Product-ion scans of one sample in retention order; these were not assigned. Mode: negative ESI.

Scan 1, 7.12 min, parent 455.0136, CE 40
#Mass,RA (%)
112.9847,42
214.9452,15
214.9698,100
290.9895,19
300.9760,26
374.9942,23
387.2611,27
394.9969,20
415.0007,35
435.0027,37

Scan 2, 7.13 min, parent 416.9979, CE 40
#Mass,RA (%)
102.9562,13
213.8280,100
213.8541,56
290.9882,23
300.9820,40
336.9947,14
356.9883,32
376.9949,50
396.9905,56
417.0009,98

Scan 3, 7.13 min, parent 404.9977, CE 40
#Mass,RA (%)
215.1954,100
240.9912,16
276.9929,13
278.9890,11
301.0022,30
324.9935,15
344.9958,16
364.9927,47
385.0033,33
405.0005,78

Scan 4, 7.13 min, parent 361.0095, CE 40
#Mass,RA (%)
89.0231,100
112.9854,24
157.0112,92
215.2335,48
215.2609,71
252.9932,38
293.1776,52
300.9905,43
321.0014,37
340.9941,62

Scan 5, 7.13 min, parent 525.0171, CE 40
#Mass,RA (%)
174.9575,57
213.7608,39
283.2932,30
300.9838,59
376.9936,41
424.9877,32
465.0001,45
485.0141,37
505.0043,68
525.0136,100

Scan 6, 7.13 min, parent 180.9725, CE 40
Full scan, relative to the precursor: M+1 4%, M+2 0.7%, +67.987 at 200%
#Mass,RA (%)
59.0125,3
71.0127,3
89.0233,3
101.0232,4
112.9845,100
166.0263,3

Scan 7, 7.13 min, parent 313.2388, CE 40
#Mass,RA (%)
74.9896,17
91.0210,67
93.0008,5
171.1036,5
201.1134,9
252.9936,5
272.9974,6
292.9897,4
295.2273,7
313.2386,100

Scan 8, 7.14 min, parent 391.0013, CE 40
#Mass,RA (%)
254.9895,10
266.9885,11
300.9808,27
302.9922,32
304.9879,33
330.9897,25
350.9939,41
362.9929,8
370.9974,29
390.9985,100

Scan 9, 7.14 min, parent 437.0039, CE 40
#Mass,RA (%)
136.9327,22
164.9264,63
174.9570,37
232.9173,43
252.9936,21
300.9855,36
376.9939,44
396.9997,38
417.0017,44
436.9981,100

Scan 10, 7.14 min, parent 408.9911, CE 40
#Mass,RA (%)
86.9145,23
152.9965,28
292.9894,29
300.9881,100
302.9883,38
321.0001,28
340.9897,56
349.0015,32
368.9881,80
388.9951,70

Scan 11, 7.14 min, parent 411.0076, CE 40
#Mass,RA (%)
153.9133,7
300.9835,14
302.9917,22
304.9882,17
322.9945,9
330.9886,21
350.9860,28
370.9995,21
390.9965,44
411.0029,100

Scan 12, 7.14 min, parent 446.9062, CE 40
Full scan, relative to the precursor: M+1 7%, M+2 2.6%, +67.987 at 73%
#Mass,RA (%)
112.9845,5
118.9663,4
146.9602,43
152.9966,4
174.9554,100
216.9109,8
225.0073,10
242.9434,45
310.9301,7
426.9970,3

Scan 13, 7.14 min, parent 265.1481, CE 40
#Mass,RA (%)
96.9590,70
112.9859,6
176.9972,3
178.9918,13
204.9927,3
216.0416,12
216.9889,30
225.0000,3
244.9832,26
265.1481,100

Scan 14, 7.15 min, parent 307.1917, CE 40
#Mass,RA (%)
102.9557,100
112.9846,12
170.9435,8
237.1161,7
238.9343,4
240.9929,5
266.9912,12
286.9974,7
300.9680,4
307.1910,41

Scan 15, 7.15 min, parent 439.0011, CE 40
#Mass,RA (%)
166.9257,52
214.2602,72
234.9160,28
301.0013,71
358.9944,23
370.9956,22
378.9961,46
393.1669,35
419.0000,46
438.9990,100

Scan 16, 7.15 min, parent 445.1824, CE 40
#Mass,RA (%)
104.9527,54
112.9844,66
214.0687,50
214.0951,100
240.9341,40
300.9744,27
377.1956,17
384.9988,31
404.9973,39
425.0049,35

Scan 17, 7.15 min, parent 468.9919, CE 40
#Mass,RA (%)
68.9948,19
75.0895,16
112.9857,59
243.2014,17
300.9959,100
368.9886,20
388.9906,21
408.9973,36
428.9978,55
448.9987,34

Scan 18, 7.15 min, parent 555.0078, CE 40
#Mass,RA (%)
214.8653,100
300.9754,12
354.9250,8
386.9999,10
494.2931,16
495.0096,8
508.4679,10

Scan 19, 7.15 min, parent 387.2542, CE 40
#Mass,RA (%)
112.9845,40
114.9901,18
125.0968,9
214.8527,24
300.9979,11
326.9939,18
338.9899,8
346.9920,23
366.9923,25
387.2547,100

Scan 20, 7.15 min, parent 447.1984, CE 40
#Mass,RA (%)
112.9847,6
118.9653,4
146.9603,43
152.9948,7
174.9555,100
225.0073,11
242.9435,46
310.9301,6
379.2145,3
426.9985,3

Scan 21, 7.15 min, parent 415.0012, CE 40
#Mass,RA (%)
148.9568,10
214.7576,100
216.9902,11
278.9166,10
279.2344,11
301.0100,19
328.9850,14
374.9900,15
394.9943,31
414.9958,84

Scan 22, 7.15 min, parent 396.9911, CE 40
#Mass,RA (%)
182.0510,22
192.9305,13
215.0328,62
290.9898,22
301.0110,12
328.9896,17
336.2206,27
356.9884,30
376.9927,41
396.9893,100

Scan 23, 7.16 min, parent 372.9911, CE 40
#Mass,RA (%)
146.9602,62
174.9558,76
208.9770,37
225.0066,43
266.9864,43
300.9939,37
304.9148,64
332.9878,38
352.9935,47
357.0142,100

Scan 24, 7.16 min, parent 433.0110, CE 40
#Mass,RA (%)
152.9965,54
240.9920,42
284.9775,41
300.9646,49
301.0031,96
352.9905,81
364.9872,57
372.9967,88
392.9891,100
412.9980,91

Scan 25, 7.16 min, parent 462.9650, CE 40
#Mass,RA (%)
102.9485,29
112.9853,19
146.9397,43
190.9309,33
213.8022,92
213.8287,100
301.0048,43
382.9944,15
422.9960,23
443.0005,38

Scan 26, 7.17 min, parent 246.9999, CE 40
#Mass,RA (%)
110.9746,40
140.9971,12
150.9530,27
178.9476,34
178.9920,41
183.0138,12
198.9996,19
206.9868,25
226.9934,51
247.0004,100

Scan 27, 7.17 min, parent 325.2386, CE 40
#Mass,RA (%)
183.0144,20
214.1036,100
256.9863,17
264.9931,28
284.9993,26
293.2118,29
300.9927,30
304.9892,27
305.0089,18
325.2432,98

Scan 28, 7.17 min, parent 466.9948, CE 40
#Mass,RA (%)
96.9594,21
214.0527,30
214.0903,100
214.1248,23
214.1631,17
300.9902,48
406.9794,31
426.9938,44
447.0006,49
466.9991,99

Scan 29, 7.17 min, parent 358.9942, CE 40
#Mass,RA (%)
92.9952,17
112.9859,29
208.0999,16
215.2514,100
242.9892,17
290.9861,45
292.9877,39
300.9825,29
318.9877,53
338.9942,65

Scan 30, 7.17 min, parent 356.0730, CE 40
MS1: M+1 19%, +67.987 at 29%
#Mass,RA (%)
175.1125,9
220.1002,3
288.0498,3
288.0856,100
288.2283,2
300.9988,4
356.0736,13

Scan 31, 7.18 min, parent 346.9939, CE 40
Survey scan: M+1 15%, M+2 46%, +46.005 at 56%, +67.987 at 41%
#Mass,RA (%)
213.9434,100
213.9694,33
240.9930,24
278.9142,9
278.9916,34
286.9969,16
298.9958,9
300.9884,35
306.9889,46
326.9938,53

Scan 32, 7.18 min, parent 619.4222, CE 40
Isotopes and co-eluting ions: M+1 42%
#Mass,RA (%)
75.0457,65
229.8982,61
300.9769,100
301.0110,60
589.2049,61
619.4230,75

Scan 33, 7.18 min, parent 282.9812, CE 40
#Mass,RA (%)
116.9957,7
166.9935,8
194.9883,12
213.8180,100
214.9953,15
216.9891,36
235.0019,8
242.9882,12
254.9859,39
262.9977,21

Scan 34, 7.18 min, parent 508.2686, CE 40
#Mass,RA (%)
78.9585,31
108.8848,18
140.0120,17
174.9579,32
196.0404,21
293.2126,100
300.9744,46
301.0153,39
304.9180,23
490.2665,19

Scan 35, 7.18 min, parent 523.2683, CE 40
#Mass,RA (%)
78.9584,17
112.9847,61
152.9966,26
213.8105,18
248.9597,15
295.2324,37
300.9858,32
462.9971,19
503.0116,17
523.2668,100

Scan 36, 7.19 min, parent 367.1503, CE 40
#Mass,RA (%)
180.9884,9
216.1741,7
216.2007,6
231.1750,7
280.9867,5
299.1277,4
299.1630,100
326.9948,6
346.9980,6
367.1530,27

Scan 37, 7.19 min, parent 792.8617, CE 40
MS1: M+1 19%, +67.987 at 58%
#Mass,RA (%)
60.4159,6
62.4191,14
69.8264,6
87.4561,6
214.4224,100
255.3497,8
300.9959,33
393.6095,9
633.2724,9

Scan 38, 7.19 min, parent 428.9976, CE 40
#Mass,RA (%)
89.0231,47
112.9853,19
157.0125,27
215.2534,14
340.9855,17
361.1360,21
368.9844,20
388.9861,42
409.0005,38
428.9922,100

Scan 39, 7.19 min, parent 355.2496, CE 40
#Mass,RA (%)
183.0127,17
215.2496,33
218.9845,22
266.9896,21
287.0853,20
287.2233,100
288.0908,25
295.0029,17
314.9934,51
334.9916,41

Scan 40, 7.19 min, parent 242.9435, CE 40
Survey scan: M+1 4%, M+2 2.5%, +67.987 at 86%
#Mass,RA (%)
118.9652,16
146.9603,73
160.9760,3
174.9554,100

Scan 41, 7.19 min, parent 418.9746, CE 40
#Mass,RA (%)
168.9905,42
216.8885,100
218.9884,41
283.2678,36
300.9727,23
301.0087,24
338.9927,22
358.9937,30
378.9970,40
398.9997,47

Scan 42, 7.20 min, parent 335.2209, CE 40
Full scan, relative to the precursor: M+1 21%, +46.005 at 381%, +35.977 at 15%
#Mass,RA (%)
99.0805,22
129.0911,91
183.1387,15
216.0769,24
223.1311,16
267.1234,11
294.9863,10
314.9932,19
317.2102,29
335.2211,100

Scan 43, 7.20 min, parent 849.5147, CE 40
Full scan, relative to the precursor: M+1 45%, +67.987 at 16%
#Mass,RA (%)
78.9579,39
96.9696,9
152.9967,12
213.7699,100
241.0153,15
271.2271,28
279.2370,24
300.9717,11
301.0117,13
414.1482,7

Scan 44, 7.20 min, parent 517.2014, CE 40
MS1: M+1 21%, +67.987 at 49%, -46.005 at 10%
#Mass,RA (%)
112.9846,100
129.0924,17
152.9957,11
174.9570,18
183.1408,20
300.9955,23
313.2383,47
335.2213,45
381.2272,53
497.0126,21

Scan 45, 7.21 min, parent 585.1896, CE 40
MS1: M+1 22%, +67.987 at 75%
#Mass,RA (%)
112.9846,100
129.0921,10
174.9573,11
180.9749,11
248.9628,11
300.9746,39
301.0170,12
313.2440,21
335.2227,12
381.2318,26

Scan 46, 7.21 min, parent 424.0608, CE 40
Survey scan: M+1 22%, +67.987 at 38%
#Mass,RA (%)
175.1140,7
203.0391,5
288.0853,100
300.9807,10
356.0715,50

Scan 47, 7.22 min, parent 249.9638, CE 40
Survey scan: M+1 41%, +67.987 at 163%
#Mass,RA (%)
65.9912,5
112.9845,100
113.9879,97
122.0131,5
160.1935,5
208.8540,5

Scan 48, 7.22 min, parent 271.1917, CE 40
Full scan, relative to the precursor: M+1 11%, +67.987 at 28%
#Mass,RA (%)
197.1916,15
202.9941,22
204.9891,33
213.7605,22
213.7863,78
223.0004,12
227.2038,22
230.9891,15
250.9961,25
271.1947,100

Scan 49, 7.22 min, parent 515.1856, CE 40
#Mass,RA (%)
112.9855,4
118.9662,3
146.9603,39
174.9304,3
174.9555,100
242.9436,44
300.9693,3
301.0113,3
310.9304,12
379.2157,3

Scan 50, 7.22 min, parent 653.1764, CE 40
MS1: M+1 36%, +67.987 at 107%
#Mass,RA (%)
70.0997,24
82.0572,22
112.9850,29
133.1696,26
159.0859,32
183.0119,21
300.9849,100
617.9525,24

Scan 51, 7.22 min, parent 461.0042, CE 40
#Mass,RA (%)
201.0462,15
214.1121,49
214.1526,64
247.7362,15
301.0002,33
380.9949,23
400.9892,19
420.9942,20
440.9913,20
461.0073,100

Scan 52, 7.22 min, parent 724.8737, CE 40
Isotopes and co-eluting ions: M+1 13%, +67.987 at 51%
#Mass,RA (%)
112.9863,23
123.0240,15
300.9799,100
710.3712,40

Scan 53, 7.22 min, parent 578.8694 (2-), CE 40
#Mass,RA (%)
102.9556,100
112.9846,35
214.7309,16
214.7574,75
238.9319,37
293.2155,19
300.9950,23
306.9189,43
518.2903,32
559.0162,20

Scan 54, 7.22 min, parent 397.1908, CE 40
#Mass,RA (%)
96.9599,8
160.9774,12
285.1059,15
290.9907,16
300.9630,9
301.0055,20
328.9885,8
356.9867,23
376.9822,22
397.1891,100

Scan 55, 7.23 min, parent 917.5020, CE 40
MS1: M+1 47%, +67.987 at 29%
#Mass,RA (%)
94.9431,11
214.1967,74
214.2233,100
219.1072,11
300.9749,39
301.0165,23
449.2464,13
533.4593,11

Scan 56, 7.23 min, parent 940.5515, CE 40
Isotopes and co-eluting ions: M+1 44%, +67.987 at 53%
#Mass,RA (%)
69.9134,28
85.0828,27
112.9851,32
233.1252,32
271.8832,32
301.0051,100
348.9324,30
680.5740,30
703.6450,32
895.4095,36

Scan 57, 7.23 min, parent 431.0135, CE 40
#Mass,RA (%)
108.9907,14
130.9843,40
158.9776,100
226.9682,52
300.9966,27
339.9778,15
350.9949,37
370.9929,19
390.9941,44
410.9919,24

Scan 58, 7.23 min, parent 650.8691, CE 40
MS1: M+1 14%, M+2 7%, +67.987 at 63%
#Mass,RA (%)
60.0604,28
60.9826,30
118.8984,32
164.9982,29
174.9573,65
300.9711,100
301.0126,71

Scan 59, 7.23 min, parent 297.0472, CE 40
#Mass,RA (%)
132.9818,31
149.0089,92
160.9773,52
214.1011,89
214.1275,97
228.9929,47
248.9989,37
256.9882,100
264.9885,46
276.9946,74

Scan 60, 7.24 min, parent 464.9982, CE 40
#Mass,RA (%)
78.9581,32
152.9957,29
300.9789,99
364.9893,21
384.9985,19
397.1964,56
404.9858,19
425.0018,21
444.9984,18
465.0007,100

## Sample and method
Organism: Triticum aestivum
MS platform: Thermo Q Exactive HF-X Orbitrap
Sample: method: negative polarity, C18; extract: 80% methanol; material: grain; strain: Zhengmai 7698; cultivar: ZM7698; chromatography: Reversed phase; Thermo Hypersil GOLD C18 (100 x 2.1mm, 1.9um)
Study: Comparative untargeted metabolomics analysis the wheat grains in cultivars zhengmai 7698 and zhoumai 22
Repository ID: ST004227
